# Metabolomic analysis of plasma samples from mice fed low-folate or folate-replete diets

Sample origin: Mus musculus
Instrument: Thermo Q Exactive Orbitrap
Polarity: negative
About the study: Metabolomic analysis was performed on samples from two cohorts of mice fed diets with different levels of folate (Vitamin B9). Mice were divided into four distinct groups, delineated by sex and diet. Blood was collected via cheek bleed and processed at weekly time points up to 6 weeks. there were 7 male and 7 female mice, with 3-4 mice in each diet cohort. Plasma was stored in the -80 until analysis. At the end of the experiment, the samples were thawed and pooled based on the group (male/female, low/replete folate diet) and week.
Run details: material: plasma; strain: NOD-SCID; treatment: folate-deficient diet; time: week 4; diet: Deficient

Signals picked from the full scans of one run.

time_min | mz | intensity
18.39 | 554.757 | 1.4e5
18.39 | 312.876 | 8.7e4
18.39 | 594.749 | 7.3e4
18.39 | 676.697 | 7.1e4
18.39 | 798.636 | 5.4e4
18.39 | 782.662 | 5.3e4
18.39 | 82.975 | 4.8e4
18.39 | 494.785 | 3.8e4
18.41 | 382.819 | 3.6e5
18.41 | 464.765 | 2.1e5
18.41 | 344.824 | 1.3e5
18.41 | 368.843 | 7.9e4
18.41 | 227.932 | 7.3e4
18.41 | 450.789 | 6.9e4
18.41 | 164.959 | 6.3e4
18.41 | 243.906 | 6.0e4
18.41 | 490.781 | 5.9e4
18.41 | 493.786 | 5.9e4
18.41 | 161.960 | 5.5e4
18.41 | 309.878 | 4.5e4
18.41 | 904.600 | 4.0e4
18.41 | 238.898 | 3.9e4
18.41 | 615.727 | 3.5e4
18.41 | 415.842 | 3.2e4
18.43 | 194.909 | 2.0e5
18.43 | 384.817 | 9.6e4
18.43 | 141.974 | 6.0e4
18.43 | 610.724 | 5.7e4
18.43 | 692.671 | 5.5e4
18.43 | 556.755 | 3.9e4
18.43 | 684.684 | 3.2e4
18.45 | 398.793 | 2.6e5
18.45 | 74.968 | 1.5e5
18.45 | 504.757 | 1.3e5
18.45 | 156.914 | 1.2e5
18.45 | 570.730 | 1.1e5
18.45 | 320.844 | 9.9e4
18.45 | 360.798 | 9.7e4
18.45 | 400.791 | 7.4e4
18.45 | 416.765 | 5.1e4
18.45 | 501.773 | 4.6e4
18.45 | 203.913 | 4.1e4
18.45 | 254.872 | 3.9e4
18.47 | 222.925 | 3.3e5
18.47 | 216.916 | 1.8e5
18.47 | 172.926 | 1.3e5
18.47 | 97.984 | 1.1e5
18.47 | 520.731 | 9.8e4
18.47 | 482.737 | 5.9e4
18.47 | 506.755 | 5.1e4
18.47 | 572.728 | 4.8e4
18.47 | 626.698 | 4.6e4
18.47 | 224.923 | 4.4e4
18.47 | 588.702 | 3.6e4
18.47 | 210.882 | 3.3e4
18.49 | 358.800 | 3.5e5
18.49 | 292.828 | 2.8e5
18.49 | 374.774 | 1.3e5
18.49 | 414.767 | 1.2e5
18.49 | 336.818 | 7.9e4
18.49 | 294.826 | 7.5e4
18.49 | 496.712 | 7.0e4
18.49 | 466.763 | 6.3e4
18.49 | 522.729 | 4.7e4
18.49 | 259.880 | 3.7e4
18.49 | 564.722 | 3.6e4
18.49 | 710.643 | 3.2e4
18.51 | 536.705 | 5.9e4
18.51 | 814.610 | 5.0e4
18.51 | 708.645 | 4.6e4
18.51 | 830.583 | 4.3e4
18.51 | 376.772 | 4.0e4
18.51 | 642.672 | 3.4e4
18.51 | 846.559 | 3.2e4
18.53 | 480.739 | 1.6e5
18.53 | 586.704 | 8.5e4
18.53 | 602.678 | 5.3e4
18.53 | 430.741 | 3.4e4
18.55 | 125.900 | 1.1e5
18.57 | 76.970 | 3.4e5
18.57 | 80.965 | 2.2e5
18.61 | 154.063 | 3.7e4
18.85 | 94.993 | 2.4e5
18.87 | 154.948 | 4.4e5
18.91 | 121.030 | 2.5e5
18.93 | 114.936 | 4.4e4
19.03 | 156.909 | 1.2e5
19.03 | 158.909 | 5.0e4
19.05 | 160.910 | 4.3e4
19.15 | 121.030 | 2.3e5
19.15 | 115.077 | 1.9e5
19.44 | 121.030 | 2.3e5
19.52 | 121.030 | 2.3e5
19.60 | 139.007 | 1.4e5
19.64 | 76.970 | 3.4e5
19.66 | 114.936 | 4.2e4
19.68 | 80.965 | 1.9e5
19.78 | 80.965 | 1.7e5
19.82 | 94.993 | 3.2e5
19.82 | 121.030 | 2.3e5
19.88 | 80.965 | 2.1e5
